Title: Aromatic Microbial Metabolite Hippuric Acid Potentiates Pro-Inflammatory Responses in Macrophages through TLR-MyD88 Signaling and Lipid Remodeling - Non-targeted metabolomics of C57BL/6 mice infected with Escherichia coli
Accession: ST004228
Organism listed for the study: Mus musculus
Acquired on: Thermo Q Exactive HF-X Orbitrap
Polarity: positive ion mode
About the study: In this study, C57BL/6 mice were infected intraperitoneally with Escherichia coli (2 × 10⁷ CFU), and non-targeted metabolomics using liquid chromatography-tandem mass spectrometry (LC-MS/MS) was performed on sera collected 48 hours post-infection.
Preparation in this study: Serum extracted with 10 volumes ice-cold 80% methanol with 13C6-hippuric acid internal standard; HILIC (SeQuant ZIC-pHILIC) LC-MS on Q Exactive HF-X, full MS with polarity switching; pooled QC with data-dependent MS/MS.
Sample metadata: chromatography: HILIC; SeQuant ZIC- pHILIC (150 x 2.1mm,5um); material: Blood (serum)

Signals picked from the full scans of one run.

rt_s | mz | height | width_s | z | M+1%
163 | 111.0539 | 5.9e7 | 6 | 1 | 1
163 | 102.0916 | 1.1e7 | 8 | 1 | 3
164 | 243.1076 | 6.4e6 | 6 | - | -
165 | 114.0917 | 1.8e7 | 22 | - | -
165 | 195.1232 | 8.8e6 | 8 | - | -
168 | 104.0709 | 1.8e7 | 24 | - | -
171 | 151.0969 | 9.5e6 | 11 | - | -
172 | 195.1232 | 7.2e6 | 9 | - | -
174 | 104.0709 | 2.1e7 | 16 | - | -
179 | 114.0917 | 1.8e7 | 12 | - | -
183 | 151.0969 | 8.8e6 | 15 | - | -
186 | 194.0850 | 6.4e6 | 12 | - | -
188 | 135.1019 | 1.2e7 | 17 | - | -
189 | 171.1132 | 7.1e6 | 15 | - | -
192 | 118.0865 | 8.5e6 | 124 | - | -
193 | 239.1395 | 7.0e6 | 23 | - | -
196 | 104.0709 | 2.3e7 | 24 | - | -
196 | 194.0850 | 6.3e6 | 9 | - | -
197 | 171.1132 | 7.1e6 | 11 | - | -
198 | 114.0917 | 1.8e7 | 18 | - | -
205 | 151.0969 | 8.8e6 | 23 | - | -
205 | 194.0850 | 6.2e6 | 9 | - | -
212 | 104.0709 | 2.1e7 | 6 | - | -
212 | 114.0917 | 1.8e7 | 7 | - | -
214 | 212.0955 | 5.1e7 | 56 | - | -
221 | 104.0708 | 2.2e7 | 14 | - | -
222 | 114.0916 | 1.7e7 | 8 | - | -
223 | 151.0968 | 8.6e6 | 11 | - | -
224 | 135.1018 | 1.2e7 | 11 | - | -
224 | 195.1232 | 6.8e6 | 93 | - | -
231 | 135.1019 | 1.3e7 | 10 | - | -
233 | 149.0238 | 1.2e7 | 15 | - | -
237 | 194.0851 | 6.1e6 | 5 | - | -
238 | 151.0969 | 9.0e6 | 24 | - | -
239 | 114.0917 | 1.9e7 | 20 | - | -
239 | 217.1075 | 5.5e6 | 46 | - | -
240 | 239.1395 | 7.2e6 | 51 | - | -
241 | 168.1235 | 6.0e6 | 31 | - | -
242 | 135.1019 | 1.4e7 | 8 | - | -
246 | 114.0918 | 1.7e7 | 6 | - | -
247 | 135.1019 | 1.3e7 | 7 | - | -
247 | 171.1132 | 7.3e6 | 23 | - | -
248 | 104.0709 | 2.3e7 | 15 | - | -
248 | 194.0851 | 6.1e6 | 11 | - | -
251 | 212.0956 | 5.3e7 | 66 | - | -
252 | 104.0709 | 2.2e7 | 5 | - | -
252 | 114.0917 | 1.7e7 | 3 | - | -
255 | 171.1132 | 7.4e6 | 6 | - | -
256 | 114.0917 | 1.8e7 | 6 | - | -
256 | 135.1019 | 1.3e7 | 19 | - | -
257 | 137.0812 | 1.5e7 | 6 | - | -
257 | 194.0851 | 6.5e6 | 12 | - | -
259 | 114.0916 | 1.7e7 | 8 | - | -
260 | 119.0706 | 5.7e6 | 6 | - | -
263 | 101.0600 | 7.8e6 | 7 | - | -
266 | 154.1078 | 1.5e7 | 9 | - | -
267 | 137.0812 | 6.1e7 | 18 | 1 | 5
267 | 119.0706 | 1.1e7 | 7 | - | -
267 | 101.0600 | 1.0e7 | 10 | 1 | 5
267 | 171.1132 | 7.9e6 | 10 | - | -
267 | 194.0850 | 5.6e6 | 8 | - | -
272 | 281.1407 | 1.5e7 | 20 | 1 | 10
272 | 154.1077 | 1.4e7 | 9 | 1 | 6
272 | 119.0706 | 1.0e7 | 11 | - | -
274 | 104.0709 | 2.3e7 | 10 | - | -
274 | 195.1232 | 6.3e6 | 5 | - | -
275 | 114.0917 | 1.8e7 | 12 | - | -
275 | 171.1132 | 7.7e6 | 9 | - | -
275 | 168.1234 | 6.0e6 | 16 | - | -
276 | 149.0237 | 1.1e7 | 116 | - | -
276 | 151.0969 | 8.6e6 | 14 | - | -
277 | 135.1019 | 1.3e7 | 8 | - | -
280 | 151.0969 | 8.9e6 | 6 | - | -
280 | 171.1132 | 7.8e6 | 6 | - | -
280 | 194.0850 | 6.3e6 | 9 | - | -
281 | 195.1232 | 6.7e6 | 18 | - | -
282 | 137.0812 | 4.3e7 | 7 | - | -
284 | 104.0709 | 2.3e7 | 6 | - | -
285 | 114.0917 | 1.8e7 | 17 | - | -
285 | 88.0759 | 5.8e6 | 5 | - | -
286 | 135.1019 | 1.3e7 | 8 | - | -
286 | 85.1324 | 7.3e6 | 6 | - | -
290 | 85.1324 | 1.6e7 | 7 | - | -
291 | 88.0759 | 5.5e6 | 8 | - | -
292 | 171.1132 | 7.8e6 | 12 | - | -
292 | 194.0850 | 6.5e6 | 15 | - | -
292 | 141.1138 | 5.6e6 | 23 | - | -
293 | 85.1324 | 2.4e7 | 5 | - | -
293 | 151.0969 | 8.9e6 | 14 | - | -
298 | 85.1324 | 3.7e7 | 6 | - | -
298 | 114.0917 | 1.7e7 | 5 | - | -
299 | 85.1324 | 4.1e7 | 5 | - | -
299 | 135.1019 | 1.3e7 | 6 | - | -
302 | 85.1324 | 5.1e7 | 5 | - | -
302 | 104.0709 | 2.4e7 | 32 | - | -
302 | 137.0812 | 8.1e6 | 7 | - | -
302 | 88.0759 | 5.7e6 | 11 | - | -
305 | 85.1324 | 6.2e7 | 5 | - | -
305 | 104.0709 | 2.3e7 | 7 | - | -
305 | 114.0917 | 1.6e7 | 8 | - | -
308 | 85.1324 | 8.7e7 | 8 | - | -
311 | 129.1049 | 1.2e7 | 9 | - | -
311 | 151.0969 | 1.0e7 | 45 | - | -
311 | 168.1234 | 6.9e6 | 66 | - | -
312 | 85.1324 | 8.8e7 | 6 | - | -
312 | 195.1232 | 6.9e6 | 22 | - | -
314 | 85.1324 | 9.4e7 | 5 | - | -
315 | 85.1324 | 1.0e8 | 5 | - | -
315 | 88.0759 | 6.5e6 | 39 | - | -
318 | 114.0917 | 1.7e7 | 7 | - | -
320 | 104.0709 | 2.4e7 | 3 | - | -
320 | 129.1050 | 2.2e7 | 5 | - | -
322 | 85.1324 | 1.3e8 | 5 | - | -
322 | 114.0917 | 1.7e7 | 8 | - | -
322 | 239.1394 | 8.1e6 | 71 | - | -
322 | 195.1232 | 7.0e6 | 14 | - | -
326 | 85.1324 | 1.3e8 | 14 | 1 | 3
326 | 169.2575 | 5.7e6 | 8 | - | -
327 | 171.1132 | 9.1e6 | 27 | - | -
328 | 85.1324 | 1.1e8 | 5 | 1 | 3
328 | 129.1050 | 3.1e7 | 7 | - | -
328 | 135.1019 | 1.2e7 | 16 | - | -
329 | 176.1139 | 9.2e7 | 27 | 1 | 0
329 | 175.1106 | 7.5e6 | 25 | - | -
331 | 104.0709 | 2.4e7 | 8 | - | -
332 | 85.1324 | 1.0e8 | 8 | - | -
332 | 129.1049 | 3.3e7 | 12 | - | -
332 | 195.1231 | 6.8e6 | 6 | - | -
336 | 104.0708 | 3.0e7 | 12 | - | -
337 | 194.0850 | 9.8e6 | 57 | - | -
338 | 104.0709 | 2.9e7 | 5 | - | -
338 | 195.1232 | 7.0e6 | 23 | - | -
341 | 141.1138 | 6.8e6 | 41 | - | -
344 | 88.0760 | 6.0e6 | 6 | - | -
345 | 135.1019 | 1.2e7 | 7 | - | -
348 | 104.0709 | 3.4e7 | 12 | - | -
350 | 135.1019 | 1.2e7 | 5 | - | -
351 | 114.0917 | 1.8e7 | 19 | - | -
354 | 88.0759 | 5.9e6 | 10 | - | -
356 | 139.1194 | 4.2e7 | 8 | - | -
356 | 85.1324 | 2.2e7 | 7 | - | -
356 | 135.1019 | 1.1e7 | 9 | - | -
358 | 114.0917 | 1.6e7 | 8 | - | -
359 | 171.1132 | 1.2e7 | 31 | - | -
360 | 85.1324 | 2.2e7 | 16 | - | -
361 | 139.1194 | 5.3e7 | 5 | 1 | 1
361 | 92.1105 | 9.8e6 | 8 | - | -
363 | 151.0968 | 7.8e6 | 9 | - | -
365 | 190.1078 | 5.8e6 | 32 | - | -
366 | 139.1193 | 7.7e7 | 7 | 1 | 0
366 | 171.1131 | 1.3e7 | 7 | - | -
367 | 104.0708 | 3.9e7 | 10 | - | -
368 | 92.1104 | 1.5e7 | 8 | - | -
369 | 212.0955 | 1.3e8 | 56 | - | -
369 | 194.0850 | 1.3e7 | 22 | - | -
369 | 214.0912 | 5.9e6 | 53 | - | -
370 | 88.0759 | 5.9e6 | 40 | - | -
371 | 139.1193 | 7.6e7 | 6 | - | -
371 | 104.0709 | 3.8e7 | 5 | - | -
371 | 171.1131 | 1.4e7 | 7 | - | -
371 | 151.0968 | 6.9e6 | 5 | - | -
372 | 104.0708 | 4.3e7 | 9 | - | -
375 | 139.1194 | 6.8e7 | 6 | - | -
375 | 104.0709 | 4.0e7 | 6 | - | -
376 | 92.1105 | 1.5e7 | 3 | - | -
379 | 92.1105 | 1.9e7 | 5 | - | -
380 | 114.0917 | 1.8e7 | 14 | - | -
380 | 171.1132 | 1.5e7 | 8 | - | -
380 | 149.0237 | 1.0e7 | 54 | - | -
382 | 104.0709 | 4.4e7 | 5 | - | -
383 | 92.1105 | 2.3e7 | 3 | - | -
383 | 135.1019 | 1.1e7 | 12 | - | -
383 | 151.0968 | 6.5e6 | 7 | - | -
384 | 114.0917 | 1.7e7 | 10 | - | -
384 | 171.1132 | 1.5e7 | 5 | - | -
384 | 194.0850 | 1.3e7 | 12 | 1 | 7
385 | 139.1194 | 9.6e7 | 5 | 1 | 0
387 | 104.0709 | 4.4e7 | 8 | 1 | 5
387 | 92.1105 | 2.6e7 | 12 | - | -
388 | 139.1194 | 9.8e7 | 9 | 1 | 0
388 | 194.0850 | 1.4e7 | 21 | 1 | 7
395 | 171.1132 | 1.5e7 | 10 | - | -
399 | 156.0724 | 8.0e7 | 8 | 1 | 0
399 | 135.1019 | 1.1e7 | 7 | - | -
399 | 138.0489 | 1.0e7 | 7 | - | -
400 | 171.1131 | 1.5e7 | 11 | - | -
401 | 212.0955 | 1.6e8 | 28 | - | -
401 | 114.0917 | 1.6e7 | 6 | - | -
401 | 118.0865 | 6.9e6 | 28 | - | -
402 | 104.0708 | 4.3e7 | 6 | - | -
402 | 151.0968 | 6.2e6 | 8 | - | -
402 | 88.0759 | 5.8e6 | 11 | - | -
406 | 156.0724 | 1.1e8 | 8 | 1 | 0
406 | 138.0489 | 1.4e7 | 8 | - | -
408 | 135.1019 | 1.0e7 | 10 | - | -
409 | 212.0955 | 1.6e8 | 8 | - | -
411 | 104.0708 | 3.8e7 | 20 | - | -
411 | 190.1078 | 8.6e6 | 12 | 1 | 8
413 | 212.0955 | 1.8e8 | 18 | 1 | 7
414 | 114.0917 | 1.5e7 | 7 | - | -
414 | 135.1019 | 1.0e7 | 18 | - | -
423 | 118.0865 | 8.4e6 | 23 | - | -
429 | 104.0709 | 1.8e7 | 5 | - | -
430 | 171.1132 | 1.2e7 | 7 | - | -
431 | 135.1019 | 9.1e6 | 6 | - | -
434 | 124.1001 | 3.0e7 | 5 | - | -
434 | 214.0912 | 6.5e6 | 7 | - | -
435 | 118.0865 | 7.9e6 | 32 | - | -
436 | 122.0846 | 2.4e7 | 3 | - | -
438 | 122.0847 | 8.9e7 | 5 | - | -
438 | 124.1003 | 4.1e7 | 9 | - | -
439 | 212.0955 | 1.4e8 | 17 | - | -
444 | 122.0847 | 2.0e8 | 5 | 1 | 0
446 | 104.0709 | 1.3e7 | 5 | - | -
446 | 121.0815 | 7.5e6 | 12 | 1 | 17
447 | 122.0847 | 2.0e8 | 5 | 1 | 0
447 | 114.0917 | 1.4e7 | 5 | - | -
448 | 214.0913 | 5.7e6 | 6 | - | -
449 | 122.0846 | 2.1e8 | 8 | - | -
450 | 171.1693 | 1.1e7 | 3 | - | -
453 | 130.1594 | 7.6e6 | 15 | 1 | 8
455 | 212.0955 | 1.8e8 | 38 | - | -
456 | 171.1692 | 2.8e8 | 5 | - | -
456 | 194.0850 | 1.1e7 | 32 | - | -
459 | 172.1725 | 4.3e7 | 6 | - | -
461 | 104.0709 | 5.5e7 | 6 | - | -
461 | 118.0865 | 6.3e6 | 14 | 1 | 8
461 | 88.0759 | 6.2e6 | 8 | - | -
462 | 194.0850 | 1.0e7 | 5 | - | -
463 | 104.0709 | 5.7e7 | 8 | - | -
463 | 171.1727 | 6.1e6 | 10 | - | -
464 | 114.0916 | 1.5e7 | 15 | - | -
464 | 171.1647 | 7.5e6 | 10 | - | -
464 | 171.1736 | 7.0e6 | 14 | - | -
466 | 171.1692 | 1.0e9 | 12 | 1 | 7
466 | 170.1633 | 7.6e6 | 12 | - | -
467 | 122.0815 | 8.9e6 | 9 | - | -
468 | 171.1658 | 9.7e6 | 3 | - | -
470 | 104.0708 | 5.9e7 | 3 | - | -
471 | 171.1136 | 1.1e7 | 5 | - | -
471 | 174.0851 | 9.9e6 | 6 | - | -
474 | 192.1088 | 9.1e7 | 11 | - | -
474 | 104.0708 | 6.7e7 | 5 | - | -
474 | 145.0999 | 1.4e7 | 10 | - | -
474 | 174.0852 | 1.2e7 | 7 | - | -
474 | 191.1055 | 5.8e6 | 11 | - | -
475 | 153.1587 | 1.1e7 | 8 | 1 | 6
475 | 88.0759 | 6.5e6 | 20 | - | -
480 | 122.0815 | 2.6e7 | 12 | - | -
480 | 114.0916 | 1.7e7 | 9 | - | -
480 | 149.0237 | 9.3e6 | 25 | - | -
481 | 135.1019 | 9.1e6 | 6 | - | -
483 | 104.0708 | 6.7e7 | 8 | - | -
483 | 171.1133 | 1.3e7 | 14 | - | -
483 | 194.0850 | 1.2e7 | 25 | - | -
483 | 214.0912 | 8.1e6 | 36 | - | -
483 | 118.0865 | 7.8e6 | 17 | - | -
488 | 104.0708 | 6.7e7 | 20 | - | -
488 | 122.0815 | 3.3e7 | 15 | 1 | 4
490 | 135.1018 | 8.8e6 | 7 | - | -
492 | 171.1132 | 1.2e7 | 58 | - | -
493 | 135.1019 | 8.8e6 | 16 | - | -
505 | 104.0708 | 6.2e7 | 15 | - | -
505 | 63.0912 | 6.6e6 | 6 | - | -
506 | 88.0759 | 6.3e6 | 19 | - | -
508 | 125.0763 | 7.2e6 | 3 | - | -
513 | 63.0911 | 1.2e7 | 6 | - | -
514 | 125.0762 | 6.0e7 | 7 | - | -
515 | 107.0656 | 7.9e6 | 7 | - | -
516 | 125.0762 | 7.8e7 | 5 | 1 | 0
516 | 63.0911 | 1.0e7 | 9 | - | -
517 | 194.0850 | 8.7e6 | 35 | - | -
517 | 135.1018 | 8.7e6 | 29 | - | -
518 | 107.0656 | 7.9e6 | 10 | - | -
521 | 125.0762 | 6.9e7 | 7 | - | -
522 | 104.0708 | 5.4e7 | 12 | 1 | 5
524 | 94.0622 | 1.1e7 | 3 | - | -
524 | 88.0759 | 6.2e6 | 11 | - | -
525 | 122.0815 | 1.5e7 | 15 | - | -
526 | 94.0623 | 2.7e7 | 5 | - | -
527 | 94.0623 | 3.6e7 | 5 | - | -
531 | 94.0624 | 4.7e7 | 6 | 1 | 0
531 | 104.0709 | 4.2e7 | 10 | - | -
532 | 114.0917 | 1.5e7 | 8 | - | -
533 | 94.0623 | 4.6e7 | 9 | 1 | 0
535 | 114.0917 | 1.5e7 | 5 | - | -
539 | 104.0709 | 4.0e7 | 8 | - | -
541 | 104.0709 | 4.1e7 | 7 | - | -
542 | 171.1132 | 8.5e6 | 11 | - | -
543 | 154.0746 | 1.7e7 | 3 | - | -
543 | 135.1019 | 8.8e6 | 6 | - | -
545 | 89.0551 | 6.4e6 | 3 | - | -
545 | 118.0865 | 6.3e6 | 41 | - | -
545 | 88.0759 | 6.2e6 | 15 | - | -
545 | 136.0640 | 6.0e6 | 3 | - | -
548 | 104.0709 | 3.5e7 | 6 | - | -
549 | 136.0640 | 1.4e7 | 5 | - | -
550 | 89.0551 | 1.5e7 | 7 | - | -
551 | 154.0745 | 1.4e8 | 9 | 1 | 0
551 | 104.0709 | 2.9e7 | 5 | - | -
551 | 153.0713 | 5.6e6 | 10 | - | -
552 | 158.1543 | 2.0e7 | 10 | - | -
552 | 114.0916 | 1.6e7 | 9 | - | -
552 | 89.0551 | 1.5e7 | 6 | - | -
554 | 135.1019 | 8.3e6 | 11 | - | -
557 | 158.1543 | 2.2e7 | 7 | 1 | 9
557 | 171.1132 | 8.0e6 | 11 | - | -
558 | 88.0759 | 6.3e6 | 14 | - | -
561 | 104.0709 | 2.8e7 | 5 | - | -
561 | 194.0850 | 7.4e6 | 24 | - | -
565 | 194.0851 | 7.3e6 | 6 | - | -
567 | 122.0815 | 1.1e7 | 10 | - | -
567 | 149.0237 | 9.1e6 | 33 | - | -
567 | 79.0433 | 8.5e6 | 6 | - | -
568 | 110.0572 | 3.2e7 | 5 | - | -
569 | 104.0709 | 3.0e7 | 10 | 1 | 5
570 | 110.0573 | 3.6e7 | 5 | 1 | 0
570 | 194.0851 | 6.7e6 | 10 | - | -
573 | 114.0917 | 1.5e7 | 8 | - | -
573 | 139.0556 | 1.3e7 | 5 | - | -
574 | 104.0709 | 3.1e7 | 3 | 1 | 5
575 | 88.0759 | 6.3e6 | 18 | - | -
576 | 104.0709 | 3.4e7 | 5 | - | -
576 | 139.0556 | 2.8e7 | 6 | - | -
576 | 110.0573 | 2.3e7 | 6 | - | -
576 | 122.0815 | 1.1e7 | 16 | - | -
581 | 139.0556 | 2.7e7 | 9 | - | -
581 | 171.1132 | 7.8e6 | 22 | - | -
584 | 104.0709 | 3.3e7 | 9 | - | -
584 | 114.0916 | 1.4e7 | 8 | - | -
587 | 194.0850 | 6.5e6 | 11 | - | -
590 | 104.0709 | 3.2e7 | 19 | - | -
590 | 122.0815 | 1.1e7 | 18 | - | -
594 | 249.0458 | 1.9e7 | 7 | - | -
595 | 118.0865 | 6.1e6 | 33 | - | -
596 | 88.0759 | 5.9e6 | 9 | - | -
598 | 212.0955 | 7.5e7 | 20 | - | -
599 | 149.0237 | 9.3e6 | 35 | - | -
601 | 98.9845 | 1.1e7 | 3 | - | -
603 | 98.9844 | 1.8e7 | 3 | - | -
603 | 196.9615 | 1.1e7 | 6 | - | -
604 | 114.0916 | 1.6e7 | 26 | - | -
607 | 196.9615 | 9.8e6 | 7 | - | -
608 | 98.9844 | 1.9e7 | 9 | - | -
608 | 135.1019 | 8.3e6 | 44 | - | -
609 | 416.8610 | 9.0e6 | 19 | - | -
609 | 88.0759 | 5.7e6 | 14 | - | -
613 | 149.0237 | 9.2e6 | 10 | - | -
613 | 194.0850 | 5.6e6 | 9 | - | -
617 | 171.1132 | 5.6e6 | 15 | - | -
619 | 149.0237 | 9.6e6 | 43 | - | -
620 | 135.1019 | 7.7e6 | 14 | - | -
620 | 194.0850 | 6.1e6 | 7 | - | -
625 | 194.0851 | 6.5e6 | 6 | - | -
626 | 88.0759 | 6.3e6 | 20 | - | -
628 | 171.1132 | 5.7e6 | 15 | - | -
629 | 114.0917 | 1.5e7 | 9 | - | -
633 | 104.0708 | 1.9e7 | 9 | - | -
633 | 114.0916 | 1.6e7 | 7 | - | -
633 | 194.0850 | 6.4e6 | 12 | - | -
634 | 135.1019 | 7.8e6 | 17 | - | -
637 | 171.1132 | 5.6e6 | 8 | - | -
638 | 114.0917 | 1.5e7 | 16 | - | -
643 | 104.0708 | 2.0e7 | 14 | 1 | 5
643 | 122.0815 | 8.3e6 | 18 | - | -
650 | 118.0865 | 5.8e6 | 11 | - | -
651 | 194.0850 | 6.3e6 | 17 | - | -
651 | 171.1132 | 5.7e6 | 11 | - | -
653 | 122.0815 | 8.4e6 | 12 | - | -
655 | 104.0709 | 2.0e7 | 9 | - | -
655 | 88.0759 | 6.2e6 | 26 | - | -
656 | 176.9717 | 9.1e6 | 7 | - | -
658 | 122.0815 | 7.9e6 | 8 | - | -
660 | 104.0709 | 1.8e7 | 6 | - | -
661 | 176.9716 | 6.7e7 | 5 | - | -
661 | 122.0815 | 7.5e6 | 6 | - | -
661 | 88.0760 | 6.2e6 | 7 | - | -
663 | 149.0237 | 1.0e7 | 30 | - | -
663 | 194.0850 | 7.0e6 | 8 | - | -
664 | 114.0916 | 1.6e7 | 15 | - | -
664 | 104.0708 | 1.4e7 | 10 | - | -
664 | 135.1019 | 8.2e6 | 23 | - | -
667 | 59.0607 | 5.9e6 | 11 | - | -
668 | 212.0955 | 9.2e7 | 84 | - | -
669 | 193.9982 | 6.1e7 | 28 | - | -
670 | 176.9716 | 1.2e8 | 26 | 1 | 1
671 | 352.9356 | 3.0e7 | 149 | - | -
671 | 113.1637 | 2.5e7 | 4 | 1 | 13
671 | 118.0865 | 6.5e6 | 15 | - | -
672 | 194.0849 | 7.6e6 | 4 | - | -
673 | 113.1637 | 6.6e7 | 3 | 1 | 5
676 | 88.0759 | 6.6e6 | 16 | - | -
677 | 59.0607 | 5.9e6 | 6 | - | -
679 | 135.1018 | 8.2e6 | 15 | - | -
680 | 113.1637 | 3.9e8 | 4 | - | -
683 | 122.0814 | 7.1e6 | 7 | 1 | 5
685 | 113.1637 | 4.1e8 | 4 | 1 | 5
687 | 194.0850 | 7.1e6 | 13 | - | -
689 | 114.1671 | 1.7e7 | 4 | - | -
690 | 176.9716 | 9.1e7 | 59 | - | -
